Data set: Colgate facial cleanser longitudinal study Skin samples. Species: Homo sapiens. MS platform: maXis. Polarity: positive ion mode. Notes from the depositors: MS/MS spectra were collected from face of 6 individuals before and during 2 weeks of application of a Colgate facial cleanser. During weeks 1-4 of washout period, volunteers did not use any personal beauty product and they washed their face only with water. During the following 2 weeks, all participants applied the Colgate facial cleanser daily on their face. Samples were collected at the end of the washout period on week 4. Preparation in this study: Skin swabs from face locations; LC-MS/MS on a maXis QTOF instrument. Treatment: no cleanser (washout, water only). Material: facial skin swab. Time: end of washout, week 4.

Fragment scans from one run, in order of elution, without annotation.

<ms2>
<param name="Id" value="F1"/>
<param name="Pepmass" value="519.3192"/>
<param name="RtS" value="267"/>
<masses>146.0924 155.0636 251.1349 285.1868 307.1657 405.2260 447.2925 517.2599 517.3024 519.3165</masses>
<heights>17 16 20 17 15 19 15 40 62 100</heights>
</ms2>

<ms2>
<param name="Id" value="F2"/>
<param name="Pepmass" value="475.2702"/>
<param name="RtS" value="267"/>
<masses>89.0608 115.0762 149.1352 195.1333 209.1060 251.1362 473.1629 473.2449 473.2951 475.2757</masses>
<heights>19 19 20 20 23 20 21 30 27 100</heights>
</ms2>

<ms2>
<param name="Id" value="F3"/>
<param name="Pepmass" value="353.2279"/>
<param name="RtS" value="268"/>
<masses>101.0584 127.0753 155.1098 163.0741 195.1047 211.1349 237.9838 351.2158 351.2915 353.2292</masses>
<heights>9 11 9 11 8 8 7 68 11 100</heights>
</ms2>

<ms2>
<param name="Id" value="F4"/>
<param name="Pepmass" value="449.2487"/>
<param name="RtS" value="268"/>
<masses>123.0536 125.0632 209.0733 223.1585 307.1550 431.2356 446.2581 447.2341 447.2718 449.2499</masses>
<heights>12 13 15 12 17 12 20 23 14 100</heights>
</ms2>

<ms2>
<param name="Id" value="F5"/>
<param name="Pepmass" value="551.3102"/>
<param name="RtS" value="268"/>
<masses>111.0773 247.9321 263.1195 293.2054 319.1807 335.1890 349.1910 549.2969 549.3600 551.3069</masses>
<heights>23 19 19 22 20 20 31 66 38 100</heights>
</ms2>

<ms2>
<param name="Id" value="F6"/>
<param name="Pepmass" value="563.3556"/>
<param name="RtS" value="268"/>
<masses>156.0710 183.1001 202.9944 295.1534 319.1517 320.1584 447.2793 547.3289 561.3307 563.3558</masses>
<heights>16 15 15 20 16 18 26 17 43 100</heights>
</ms2>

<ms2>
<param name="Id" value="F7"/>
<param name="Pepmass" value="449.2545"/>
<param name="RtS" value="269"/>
<masses>181.0568 183.1147 189.1237 191.1010 195.1349 293.2211 352.1711 399.2352 447.2441 449.2592</masses>
<heights>9 11 13 14 10 9 9 9 26 100</heights>
</ms2>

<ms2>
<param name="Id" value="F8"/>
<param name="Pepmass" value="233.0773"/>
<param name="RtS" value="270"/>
<masses>217.1495 233.0762</masses>
<heights>11 100</heights>
</ms2>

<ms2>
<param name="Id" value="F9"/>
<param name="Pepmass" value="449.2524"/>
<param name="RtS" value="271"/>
<masses>155.1155 183.1178 245.1025 259.1522 387.1832 390.1973 429.2564 433.2546 447.2390 449.2538</masses>
<heights>11 10 11 11 11 12 11 11 19 100</heights>
</ms2>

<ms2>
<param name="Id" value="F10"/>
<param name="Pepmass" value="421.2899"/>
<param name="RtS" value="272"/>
<masses>113.0578 165.1222 177.0568 245.0774 300.2095 403.2820 419.2433 419.2738 419.3303 421.2913</masses>
<heights>5 5 6 6 6 11 16 19 6 100</heights>
</ms2>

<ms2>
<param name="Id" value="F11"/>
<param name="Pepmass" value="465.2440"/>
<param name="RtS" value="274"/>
<masses>149.1336 249.0982 261.1483 270.1146 341.1276 353.1305 450.3007 463.2664 463.3200 465.2423</masses>
<heights>9 14 11 10 9 9 9 14 11 100</heights>
</ms2>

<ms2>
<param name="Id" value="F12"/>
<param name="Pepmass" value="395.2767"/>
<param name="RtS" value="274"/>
<masses>85.0664 127.0747 147.1092 167.0730 187.9938 239.1684 307.1857 377.2571 393.2255 395.2738</masses>
<heights>23 19 23 22 22 22 27 33 100 56</heights>
</ms2>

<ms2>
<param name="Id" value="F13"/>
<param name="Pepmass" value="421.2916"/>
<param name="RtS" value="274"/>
<masses>91.0532 107.0795 120.0848 193.1178 240.2246 403.2205 403.2766 419.2425 419.2747 421.2915</masses>
<heights>6 7 6 8 9 7 8 11 15 100</heights>
</ms2>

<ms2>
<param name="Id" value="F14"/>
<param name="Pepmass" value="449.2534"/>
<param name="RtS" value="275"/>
<masses>105.0664 118.0818 361.1985 370.2398 412.3022 429.2384 429.3099 431.2439 447.2692 449.2488</masses>
<heights>24 29 28 21 29 38 21 31 47 100</heights>
</ms2>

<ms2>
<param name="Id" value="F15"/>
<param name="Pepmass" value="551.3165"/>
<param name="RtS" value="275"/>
<masses>163.1077 251.1245 272.0796 272.1542 291.1559 339.1268 535.3211 549.3023 549.3743 551.3159</masses>
<heights>20 27 19 20 16 17 25 56 64 100</heights>
</ms2>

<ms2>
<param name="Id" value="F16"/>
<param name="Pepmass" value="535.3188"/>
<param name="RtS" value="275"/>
<masses>95.0494 221.1544 253.1064 352.0868 516.3099 517.3124 519.3353 533.2554 533.3018 535.3199</masses>
<heights>22 15 16 16 15 17 19 31 100 95</heights>
</ms2>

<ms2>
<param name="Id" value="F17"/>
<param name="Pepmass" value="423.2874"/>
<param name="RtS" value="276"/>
<masses>240.2287 241.2316 423.2830</masses>
<heights>100 14 52</heights>
</ms2>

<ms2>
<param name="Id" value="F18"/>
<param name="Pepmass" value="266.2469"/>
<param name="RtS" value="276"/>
<masses>85.1012 143.0648 207.0849 236.2318 246.2213 247.1308 248.2405 249.2447 264.2356 266.2502</masses>
<heights>3 2 2 3 3 4 4 3 8 100</heights>
</ms2>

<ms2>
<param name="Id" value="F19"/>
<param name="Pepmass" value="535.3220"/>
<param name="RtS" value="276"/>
<masses>163.1082 189.1167 191.1108 203.1385 309.1582 333.1576 350.1693 350.1994 533.3019 535.3140</masses>
<heights>10 12 11 10 11 9 9 10 57 100</heights>
</ms2>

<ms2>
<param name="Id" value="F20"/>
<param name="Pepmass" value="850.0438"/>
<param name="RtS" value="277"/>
<masses>234.9433 240.2311 278.2401 319.9414 343.3005 344.2914 451.9264 807.9863 808.9617 809.0059</masses>
<heights>13 32 14 12 12 14 13 100 18 18</heights>
</ms2>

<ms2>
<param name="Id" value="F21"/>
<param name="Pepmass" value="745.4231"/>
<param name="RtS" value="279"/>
<masses>143.1018 167.0767 240.2284 321.1746 343.2523 343.2938 365.2640 397.2126 454.2924 495.1948</masses>
<heights>26 15 100 18 15 22 24 16 15 16</heights>
</ms2>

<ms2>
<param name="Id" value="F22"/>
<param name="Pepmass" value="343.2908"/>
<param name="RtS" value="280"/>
<masses>240.2327 241.2360</masses>
<heights>100 15</heights>
</ms2>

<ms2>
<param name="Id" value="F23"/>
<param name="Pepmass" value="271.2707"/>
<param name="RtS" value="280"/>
<masses>95.0862 137.1298 155.1396 183.1743 240.2304 241.2297 254.2464 271.2726</masses>
<heights>4 4 3 3 87 8 12 100</heights>
</ms2>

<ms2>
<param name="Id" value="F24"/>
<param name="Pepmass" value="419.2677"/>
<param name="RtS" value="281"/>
<masses>156.0716 171.1025 233.1148 251.1139 400.2256 401.2585 417.1488 417.1710 417.2356 417.2605</masses>
<heights>41 43 48 48 46 48 51 41 63 100</heights>
</ms2>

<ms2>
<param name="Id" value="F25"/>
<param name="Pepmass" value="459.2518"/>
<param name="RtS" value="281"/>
<masses>215.1212 245.1233 253.1303 255.1056 263.1374 441.2434 456.3479 457.2045 457.2444 459.2510</masses>
<heights>28 34 38 40 27 45 27 33 30 100</heights>
</ms2>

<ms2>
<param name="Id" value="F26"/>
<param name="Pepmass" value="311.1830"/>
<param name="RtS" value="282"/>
<masses>127.1124 143.1016 179.1432 259.0263 259.2020 265.2172 267.1206 275.1937 293.1999 311.1801</masses>
<heights>14 10 12 10 10 13 11 13 17 100</heights>
</ms2>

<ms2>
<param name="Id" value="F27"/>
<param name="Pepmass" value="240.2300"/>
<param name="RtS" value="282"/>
<masses>95.0756 107.0884 125.0898 129.9719 161.1308 163.0803 203.1393 221.1544 223.1333 240.2279</masses>
<heights>13 14 17 13 13 20 13 15 13 100</heights>
</ms2>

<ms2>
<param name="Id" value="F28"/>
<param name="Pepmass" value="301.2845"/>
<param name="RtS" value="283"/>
<masses>240.2240 241.2279</masses>
<heights>100 14</heights>
</ms2>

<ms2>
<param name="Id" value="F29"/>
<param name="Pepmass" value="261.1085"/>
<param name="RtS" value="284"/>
<masses>169.0875 181.0869 184.0765 198.1586 209.1540 224.1339 227.1618 243.1391 243.1864 261.1109</masses>
<heights>7 14 11 7 10 14 11 10 7 100</heights>
</ms2>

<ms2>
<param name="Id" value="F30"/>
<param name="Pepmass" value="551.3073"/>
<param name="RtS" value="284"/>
<masses>83.0515 233.1099 257.0935 335.1766 425.1158 548.2920 549.2806 549.3409 549.3717 551.3111</masses>
<heights>34 28 29 35 32 28 42 35 41 100</heights>
</ms2>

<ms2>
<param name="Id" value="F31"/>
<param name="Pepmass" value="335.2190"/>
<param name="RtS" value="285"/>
<masses>97.0578 189.0719 233.0800 233.1025 293.1850 295.1382 317.2052 331.2159 333.1729 335.2169</masses>
<heights>5 8 7 6 5 5 7 5 10 100</heights>
</ms2>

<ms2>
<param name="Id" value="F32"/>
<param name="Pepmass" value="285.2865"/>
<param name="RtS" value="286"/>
<masses>101.0551 103.0368 109.1017 141.0919 225.0996 240.2294 241.2369 255.2494 265.1180 285.2859</masses>
<heights>3 3 2 3 3 51 7 3 3 100</heights>
</ms2>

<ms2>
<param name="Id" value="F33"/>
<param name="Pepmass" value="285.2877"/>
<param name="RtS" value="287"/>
<masses>95.0510 123.0777 127.0747 143.0954 183.1782 240.2034 240.2292 241.2258 251.1725 285.2859</masses>
<heights>7 7 8 7 8 18 55 15 9 100</heights>
</ms2>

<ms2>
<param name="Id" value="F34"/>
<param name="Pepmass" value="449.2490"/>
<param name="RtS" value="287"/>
<masses>108.0918 121.0370 169.1020 174.0724 217.1945 263.1214 265.1390 431.2451 432.2540 447.2661</masses>
<heights>26 55 29 32 26 28 28 100 37 78</heights>
</ms2>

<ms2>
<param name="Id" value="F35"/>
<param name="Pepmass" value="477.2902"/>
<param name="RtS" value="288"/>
<masses>99.0380 101.0582 303.2186 305.1814 339.1839 425.3040 459.2466 475.2144 475.2697 477.2912</masses>
<heights>33 18 20 18 20 31 18 23 100 45</heights>
</ms2>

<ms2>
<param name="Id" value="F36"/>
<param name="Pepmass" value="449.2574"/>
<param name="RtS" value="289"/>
<masses>111.0788 114.0577 121.0359 233.1044 288.1406 333.1746 431.2461 432.2522 447.2155 447.2502</masses>
<heights>32 18 40 15 16 20 100 16 32 34</heights>
</ms2>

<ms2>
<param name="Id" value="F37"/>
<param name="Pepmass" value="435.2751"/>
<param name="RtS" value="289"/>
<masses>139.0451 201.1232 215.1654 249.1584 265.1424 275.1510 291.1536 301.1747 392.3119 433.2482</masses>
<heights>35 20 25 33 23 33 20 24 24 100</heights>
</ms2>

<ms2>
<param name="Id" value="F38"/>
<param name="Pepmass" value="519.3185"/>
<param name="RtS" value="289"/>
<masses>133.0896 147.0787 163.1073 272.2047 291.1870 347.1840 419.2578 501.2954 517.3045 519.3224</masses>
<heights>10 8 9 9 8 8 10 9 39 100</heights>
</ms2>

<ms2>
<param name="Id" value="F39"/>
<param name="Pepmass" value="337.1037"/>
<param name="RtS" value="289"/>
<masses>97.0664 139.1127 211.0842 217.1567 222.0764 225.0977 299.2613 331.2151 335.2082 335.2431</masses>
<heights>44 49 46 63 100 41 86 53 43 46</heights>
</ms2>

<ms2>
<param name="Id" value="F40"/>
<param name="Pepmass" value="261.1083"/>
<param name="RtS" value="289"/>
<masses>169.0969 193.0777 201.0457 207.0969 226.1590 235.0860 242.2440 259.1479 259.2068</masses>
<heights>53 55 35 50 31 60 100 45 41</heights>
</ms2>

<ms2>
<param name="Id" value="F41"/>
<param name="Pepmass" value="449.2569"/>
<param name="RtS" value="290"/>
<masses>119.0897 127.1080 249.1511 273.1083 351.1689 351.2104 431.2489 447.2345 447.2619 449.2599</masses>
<heights>15 13 13 15 17 19 21 33 19 100</heights>
</ms2>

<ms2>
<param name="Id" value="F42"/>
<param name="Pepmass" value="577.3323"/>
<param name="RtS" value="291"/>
<masses>141.0906 249.1454 272.2555 294.2415 319.1829 433.2628 477.2724 557.2555 575.3128 577.3246</masses>
<heights>17 19 33 25 24 32 18 18 47 100</heights>
</ms2>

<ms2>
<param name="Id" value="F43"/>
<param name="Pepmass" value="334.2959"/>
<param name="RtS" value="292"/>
<masses>120.0711 150.0642 205.0835 238.2670 280.2581 298.2776 316.2860 317.2106 317.2922 334.2971</masses>
<heights>5 3 2 3 4 8 12 4 5 100</heights>
</ms2>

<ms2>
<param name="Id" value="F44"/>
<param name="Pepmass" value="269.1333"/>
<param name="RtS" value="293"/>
<masses>140.1168 191.1686 229.2193 237.0713 245.9106 251.1708 252.2413 255.0199 267.1566 269.1332</masses>
<heights>14 10 19 14 10 11 16 18 41 100</heights>
</ms2>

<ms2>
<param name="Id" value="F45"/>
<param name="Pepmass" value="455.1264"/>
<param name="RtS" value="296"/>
<masses>111.0707 125.0987 173.0269 177.1757 184.0548 184.0696 238.1193 437.2361 439.2672 453.2800</masses>
<heights>72 100 63 72 64 66 64 69 70 69</heights>
</ms2>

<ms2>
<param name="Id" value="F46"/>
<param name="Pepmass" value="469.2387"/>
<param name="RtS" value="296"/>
<masses>95.0864 99.0506 211.0923 225.1140 281.1181 427.1699 452.2665 467.2367 467.3056 469.2393</masses>
<heights>17 16 14 22 21 14 15 23 19 100</heights>
</ms2>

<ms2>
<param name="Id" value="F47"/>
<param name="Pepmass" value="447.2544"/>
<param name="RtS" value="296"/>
<masses>95.0827 132.0513 189.1158 227.1268 245.0963 245.1420 259.1595 429.2470 445.2302 447.2551</masses>
<heights>36 28 46 42 36 100 35 44 35 92</heights>
</ms2>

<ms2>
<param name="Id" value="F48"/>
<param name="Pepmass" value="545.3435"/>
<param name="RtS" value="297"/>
<masses>141.0901 203.1820 233.0756 239.1319 333.2118 389.2408 429.2533 445.3021 543.3312 545.3391</masses>
<heights>23 23 21 39 28 30 44 20 61 100</heights>
</ms2>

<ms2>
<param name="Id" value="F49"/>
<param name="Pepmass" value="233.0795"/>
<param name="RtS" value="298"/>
<masses>80.1001 154.9812 163.0767 192.9817 197.1470 215.1610 215.1900 233.0758</masses>
<heights>4 8 20 9 14 11 12 100</heights>
</ms2>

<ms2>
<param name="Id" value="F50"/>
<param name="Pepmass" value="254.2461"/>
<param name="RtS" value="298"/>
<masses>111.0777 123.0473 127.1086 163.1529 167.1342 181.1239 224.2337 227.1288 236.2371 237.2432</masses>
<heights>17 20 18 32 19 17 24 100 36 28</heights>
</ms2>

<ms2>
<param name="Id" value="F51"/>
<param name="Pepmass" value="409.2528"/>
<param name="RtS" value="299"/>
<masses>109.0538 121.0657 152.0835 157.1308 159.1114 165.0813 195.1219 315.2362 390.2424 407.2516</masses>
<heights>50 56 50 47 69 45 49 53 56 100</heights>
</ms2>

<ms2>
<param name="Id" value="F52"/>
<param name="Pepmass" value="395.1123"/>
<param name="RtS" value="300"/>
<masses>99.0442 273.1021 365.0603 366.0661 367.0848 377.2628 379.2420 380.0953 393.2131 395.1140</masses>
<heights>4 3 25 10 4 4 3 7 3 100</heights>
</ms2>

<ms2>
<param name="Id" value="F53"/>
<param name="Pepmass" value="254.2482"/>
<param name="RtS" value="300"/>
<masses>107.0866 118.0953 153.1224 171.0302 219.2083 220.2220 230.0008 235.1206 235.1732 237.1840</masses>
<heights>55 74 58 82 100 71 89 62 84 70</heights>
</ms2>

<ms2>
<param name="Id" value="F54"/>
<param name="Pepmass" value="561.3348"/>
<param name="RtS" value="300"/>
<masses>114.0614 171.1355 209.1553 248.1441 249.1432 373.2240 559.2250 559.3045 559.3193 561.3382</masses>
<heights>14 14 14 15 18 25 15 20 16 100</heights>
</ms2>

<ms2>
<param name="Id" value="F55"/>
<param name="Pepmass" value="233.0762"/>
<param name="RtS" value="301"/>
<masses>158.9932 197.1152 233.0756</masses>
<heights>9 4 100</heights>
</ms2>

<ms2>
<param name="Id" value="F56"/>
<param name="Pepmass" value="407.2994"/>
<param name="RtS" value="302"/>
<masses>157.1231 189.1175 213.1124 229.1520 340.1659 341.2556 364.1508 389.0553 389.2464 405.2386</masses>
<heights>100 14 14 15 14 22 14 15 24 23</heights>
</ms2>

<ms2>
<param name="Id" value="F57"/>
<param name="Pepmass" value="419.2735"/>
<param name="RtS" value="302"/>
<masses>102.0656 135.0861 135.1204 179.0812 245.1534 275.1297 277.1366 277.1653 385.1913 417.2106</masses>
<heights>56 68 55 50 74 51 64 100 63 98</heights>
</ms2>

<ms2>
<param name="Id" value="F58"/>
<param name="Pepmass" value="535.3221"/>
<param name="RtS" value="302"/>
<masses>207.1346 333.1896 341.2022 457.1955 459.2368 532.2861 533.2212 533.3065 533.3818 535.3281</masses>
<heights>17 17 18 18 18 19 17 100 27 77</heights>
</ms2>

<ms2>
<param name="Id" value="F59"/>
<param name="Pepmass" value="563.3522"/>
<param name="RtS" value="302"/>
<masses>131.0898 229.1475 263.1315 277.1874 419.2596 547.3249 547.4147 561.2626 561.3373 563.3540</masses>
<heights>20 19 16 24 17 17 18 30 100 91</heights>
</ms2>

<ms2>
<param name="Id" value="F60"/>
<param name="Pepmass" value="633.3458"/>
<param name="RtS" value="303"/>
<masses>167.0985 171.0899 234.1572 299.1549 380.2013 630.3658 631.2896 631.3170 631.3530 633.3402</masses>
<heights>36 38 31 34 30 35 34 45 38 100</heights>
</ms2>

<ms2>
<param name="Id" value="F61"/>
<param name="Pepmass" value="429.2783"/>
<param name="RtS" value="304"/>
<masses>102.0538 107.0721 109.0548 177.1174 211.1340 387.2386 393.2621 394.2906 420.2213 429.2809</masses>
<heights>16 11 12 15 21 25 17 13 15 100</heights>
</ms2>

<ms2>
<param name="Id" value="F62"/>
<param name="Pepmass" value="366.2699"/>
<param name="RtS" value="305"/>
<masses>110.0750 151.0893 165.0900 181.1286 183.0788 239.1583 276.1122 328.2037 364.2872 366.2735</masses>
<heights>57 40 35 36 38 35 45 37 47 100</heights>
</ms2>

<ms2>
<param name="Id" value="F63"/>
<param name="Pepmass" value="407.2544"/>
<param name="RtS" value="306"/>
<masses>95.0808 121.0334 249.1555 268.1632 299.0794 309.1596 389.2479 405.2276 405.2678 407.2559</masses>
<heights>17 51 12 17 15 12 17 19 28 100</heights>
</ms2>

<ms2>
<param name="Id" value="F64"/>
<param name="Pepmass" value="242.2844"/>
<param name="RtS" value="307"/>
<masses>81.0712 91.0590 94.0727 95.0758 115.1014 167.1288 195.1251 195.1410 206.1603 213.1457</masses>
<heights>44 38 63 53 47 42 82 100 35 35</heights>
</ms2>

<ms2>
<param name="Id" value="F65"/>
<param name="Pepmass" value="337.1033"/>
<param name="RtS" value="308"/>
<masses>87.9723 122.0992 163.1478 171.0589 191.1325 303.2520 317.2480 319.1983 321.1825 335.2122</masses>
<heights>10 8 7 7 16 9 8 11 8 100</heights>
</ms2>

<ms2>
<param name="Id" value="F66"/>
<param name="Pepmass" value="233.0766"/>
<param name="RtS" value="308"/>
<masses>232.9435 233.0728 233.1140</masses>
<heights>15 100 19</heights>
</ms2>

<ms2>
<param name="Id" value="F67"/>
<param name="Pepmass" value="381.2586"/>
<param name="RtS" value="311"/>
<masses>149.0923 151.1494 157.0981 183.0923 197.0857 255.1788 335.2241 379.1402 379.2072 379.2509</masses>
<heights>32 35 32 33 36 42 57 35 75 100</heights>
</ms2>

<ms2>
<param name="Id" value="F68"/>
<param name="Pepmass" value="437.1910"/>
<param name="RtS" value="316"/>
<masses>99.0457 101.0614 161.1360 188.9907 189.1604 199.1147 210.1416 227.0638 355.2347 435.2736</masses>
<heights>24 29 22 22 29 30 22 23 26 100</heights>
</ms2>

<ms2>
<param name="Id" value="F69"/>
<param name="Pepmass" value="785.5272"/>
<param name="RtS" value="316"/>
<masses>139.0708 228.1409 268.2614 271.1667 279.1493 371.3190 372.3239 403.2075 531.2657 783.4439</masses>
<heights>13 9 100 12 8 70 17 9 9 12</heights>
</ms2>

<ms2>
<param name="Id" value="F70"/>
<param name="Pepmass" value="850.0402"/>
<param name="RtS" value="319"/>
<masses>248.9109 451.9578 543.9628 583.9597 655.9457 655.9730 675.9821 807.9973 809.0070 810.0097</masses>
<heights>7 6 5 5 4 4 11 100 23 4</heights>
</ms2>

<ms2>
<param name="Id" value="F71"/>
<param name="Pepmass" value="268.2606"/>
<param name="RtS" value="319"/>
<masses>127.1126 140.1347 147.1194 181.0925 185.1839 226.1616 250.2083 251.1747 252.0826 268.2598</masses>
<heights>20 15 23 18 14 15 17 24 14 100</heights>
</ms2>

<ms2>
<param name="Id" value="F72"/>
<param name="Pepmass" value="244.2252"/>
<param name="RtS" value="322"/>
<masses>85.0981 143.1081 169.0913 186.1229 197.8529 200.1561 218.0882 226.2062 244.2290</masses>
<heights>29 18 12 9 5 20 17 15 100</heights>
</ms2>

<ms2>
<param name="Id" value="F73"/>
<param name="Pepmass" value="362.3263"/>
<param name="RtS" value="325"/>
<masses>104.0632 163.0665 173.1181 285.0784 314.3169 321.1467 326.3088 345.2849 359.1530 362.3297</masses>
<heights>20 10 12 11 9 12 20 12 12 100</heights>
</ms2>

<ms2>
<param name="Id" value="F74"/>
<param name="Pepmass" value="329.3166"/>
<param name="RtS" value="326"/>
<masses>95.0855 105.0594 123.0335 139.0776 149.0584 237.2160 268.2640 269.2705 270.2740 329.3187</masses>
<heights>11 6 8 6 42 6 100 15 9 65</heights>
</ms2>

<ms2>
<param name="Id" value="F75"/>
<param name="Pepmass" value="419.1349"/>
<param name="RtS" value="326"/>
<masses>197.0244 207.1330 303.0552 328.0602 361.0943 387.0881 389.0895 390.0986 404.1074 417.2627</masses>
<heights>21 33 30 38 32 22 100 23 36 44</heights>
</ms2>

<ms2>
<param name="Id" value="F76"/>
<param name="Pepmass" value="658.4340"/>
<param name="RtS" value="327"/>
<masses>278.2812 308.2914 309.2951 326.3018 327.3046 344.3124 345.3158</masses>
<heights>6 43 9 16 4 100 22</heights>
</ms2>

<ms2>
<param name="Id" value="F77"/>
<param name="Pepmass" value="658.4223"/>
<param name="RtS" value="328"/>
<masses>278.2832 308.2927 309.2944 326.3076 337.1059 340.1084 344.3149 345.3187 346.3248 656.3900</masses>
<heights>6 34 8 10 5 4 100 32 8 5</heights>
</ms2>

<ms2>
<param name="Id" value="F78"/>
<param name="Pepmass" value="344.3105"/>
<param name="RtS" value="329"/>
<masses>105.0344 149.0600 163.0720 175.1546 225.2223 254.2164 283.0215 308.2938 309.2974 326.3018</masses>
<heights>37 31 18 8 8 13 21 100 12 16</heights>
</ms2>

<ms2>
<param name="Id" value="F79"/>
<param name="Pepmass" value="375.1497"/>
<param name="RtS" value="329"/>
<masses>105.0348 149.0612 150.0647 173.1387 245.2251 315.1255 340.2578 341.1760 359.1282 373.1855</masses>
<heights>13 100 18 4 4 7 4 4 4 5</heights>
</ms2>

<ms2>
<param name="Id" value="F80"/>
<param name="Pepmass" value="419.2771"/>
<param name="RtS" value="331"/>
<masses>106.0461 153.0173 175.1442 226.1367 251.1313 331.2528 383.3086 389.0697 417.2489 419.2728</masses>
<heights>4 5 6 5 4 4 4 4 9 100</heights>
</ms2>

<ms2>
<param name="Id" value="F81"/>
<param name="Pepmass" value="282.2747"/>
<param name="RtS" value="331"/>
<masses>95.0831 97.0963 127.1060 181.1363 223.0765 237.1098 247.2300 263.2240 263.2604 282.2713</masses>
<heights>21 25 22 22 16 17 16 29 21 100</heights>
</ms2>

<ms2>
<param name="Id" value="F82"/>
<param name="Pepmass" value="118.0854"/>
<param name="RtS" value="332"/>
<masses>117.0754 117.1104 117.9191 118.0870</masses>
<heights>10 10 17 100</heights>
</ms2>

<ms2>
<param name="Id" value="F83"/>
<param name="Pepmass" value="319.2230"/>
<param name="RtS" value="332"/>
<masses>109.0939 125.0975 136.0833 186.1374 187.1345 271.1744 273.1380 299.2623 317.2003 319.2200</masses>
<heights>9 8 10 10 9 11 8 8 9 100</heights>
</ms2>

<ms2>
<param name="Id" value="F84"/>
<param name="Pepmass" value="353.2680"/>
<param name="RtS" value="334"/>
<masses>112.1132 121.1032 137.0872 163.1436 233.2246 261.2228 279.2269 331.1893 335.2564 351.1798</masses>
<heights>18 21 29 25 19 100 22 23 28 32</heights>
</ms2>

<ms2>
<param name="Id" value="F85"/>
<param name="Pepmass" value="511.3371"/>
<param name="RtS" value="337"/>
<masses>85.0622 125.0949 153.1235 193.1194 225.1456 239.0581 305.1774 477.3658 509.3015 511.3392</masses>
<heights>23 31 28 23 25 25 24 28 32 100</heights>
</ms2>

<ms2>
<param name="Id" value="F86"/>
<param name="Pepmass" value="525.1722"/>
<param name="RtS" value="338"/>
<masses>161.1356 175.1085 193.1150 233.0746 261.1064 339.7357 347.2493 473.3622 523.3086 525.1751</masses>
<heights>19 16 17 17 17 20 18 20 21 100</heights>
</ms2>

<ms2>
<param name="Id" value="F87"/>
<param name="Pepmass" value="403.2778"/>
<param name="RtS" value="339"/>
<masses>213.0893 231.1582 233.0656 260.1413 329.1981 342.0849 385.2729 401.2353 401.2857 403.2794</masses>
<heights>5 6 4 5 5 5 16 12 9 100</heights>
</ms2>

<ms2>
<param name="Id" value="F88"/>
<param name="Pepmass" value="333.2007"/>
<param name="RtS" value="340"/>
<masses>121.0708 149.0581 288.2047 290.9540 296.2886 305.9928 314.3081 315.1933 331.1808 331.2094</masses>
<heights>60 99 53 50 56 47 66 100 51 53</heights>
</ms2>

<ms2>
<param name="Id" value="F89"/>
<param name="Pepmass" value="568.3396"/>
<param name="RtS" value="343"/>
<masses>85.0633 99.0429 184.0733 193.0409 214.1593 215.1744 249.2498 383.2584 565.3703 566.3370</masses>
<heights>22 23 100 23 26 24 23 22 23 54</heights>
</ms2>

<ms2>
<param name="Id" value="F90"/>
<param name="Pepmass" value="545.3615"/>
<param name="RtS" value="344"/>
<masses>139.0832 183.1072 184.0732 345.2032 503.3244 504.3175 526.3338 542.3927 543.3384 545.3689</masses>
<heights>4 4 13 3 12 3 3 3 5 100</heights>
</ms2>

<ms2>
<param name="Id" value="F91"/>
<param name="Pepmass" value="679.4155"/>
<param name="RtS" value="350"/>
<masses>95.0455 121.0936 147.1177 165.0846 169.1262 218.1337 395.2533 451.1852 477.1598 677.4409</masses>
<heights>90 86 91 87 87 87 91 97 88 100</heights>
</ms2>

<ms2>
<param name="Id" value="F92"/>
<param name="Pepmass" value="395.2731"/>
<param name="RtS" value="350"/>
<masses>93.0667 109.0860 166.0638 217.1526 227.1225 296.2855 299.1962 393.2137 393.2571 395.2739</masses>
<heights>20 25 29 32 42 27 20 30 23 100</heights>
</ms2>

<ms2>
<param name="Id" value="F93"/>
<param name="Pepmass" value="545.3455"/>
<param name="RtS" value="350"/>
<masses>184.0701 248.1295 329.2006 347.2231 429.2603 465.2917 485.2992 527.2568 543.3340 545.3452</masses>
<heights>26 16 15 14 13 21 13 13 24 100</heights>
</ms2>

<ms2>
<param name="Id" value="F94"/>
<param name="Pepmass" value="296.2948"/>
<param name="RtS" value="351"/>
<masses>96.0521 125.0925 137.0557 171.1354 237.2178 241.1958 251.2011 255.2267 275.2632 277.2151</masses>
<heights>58 43 45 66 57 73 49 100 42 49</heights>
</ms2>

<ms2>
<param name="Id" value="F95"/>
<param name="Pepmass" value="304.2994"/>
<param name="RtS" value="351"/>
<masses>91.0517 93.0663 109.0626 191.1316 212.2328 213.2363 248.2319 275.0572 287.1024 304.2955</masses>
<heights>18 3 3 3 18 3 2 4 3 100</heights>
</ms2>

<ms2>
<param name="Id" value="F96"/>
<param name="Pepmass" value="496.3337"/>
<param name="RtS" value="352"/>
<masses>86.0919 104.1050 184.0710 185.0727 186.0763 258.1057 313.2701 478.3220 479.3211 496.3329</masses>
<heights>3 27 69 6 3 4 3 7 5 100</heights>
</ms2>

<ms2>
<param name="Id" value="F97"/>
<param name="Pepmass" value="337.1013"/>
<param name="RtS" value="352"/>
<masses>82.9433 147.1067 195.1235 221.2227 291.1924 291.2303 295.2368 318.2713 335.2140 337.0997</masses>
<heights>4 6 3 4 6 4 4 3 33 100</heights>
</ms2>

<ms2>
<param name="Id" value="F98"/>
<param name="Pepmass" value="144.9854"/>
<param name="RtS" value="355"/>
<masses>103.9566 104.0688 121.9687 123.9633</masses>
<heights>77 38 100 36</heights>
</ms2>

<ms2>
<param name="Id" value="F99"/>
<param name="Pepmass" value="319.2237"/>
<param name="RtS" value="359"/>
<masses>95.0885 105.0751 133.0779 151.0961 211.0152 239.1666 277.1789 301.2088 302.2110 317.3217</masses>
<heights>58 51 58 57 57 59 54 65 100 75</heights>
</ms2>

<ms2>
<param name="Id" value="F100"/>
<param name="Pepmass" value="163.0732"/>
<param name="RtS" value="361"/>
<masses>93.0644 104.0543 105.0327 107.0835 163.0742</masses>
<heights>6 7 26 8 100</heights>
</ms2>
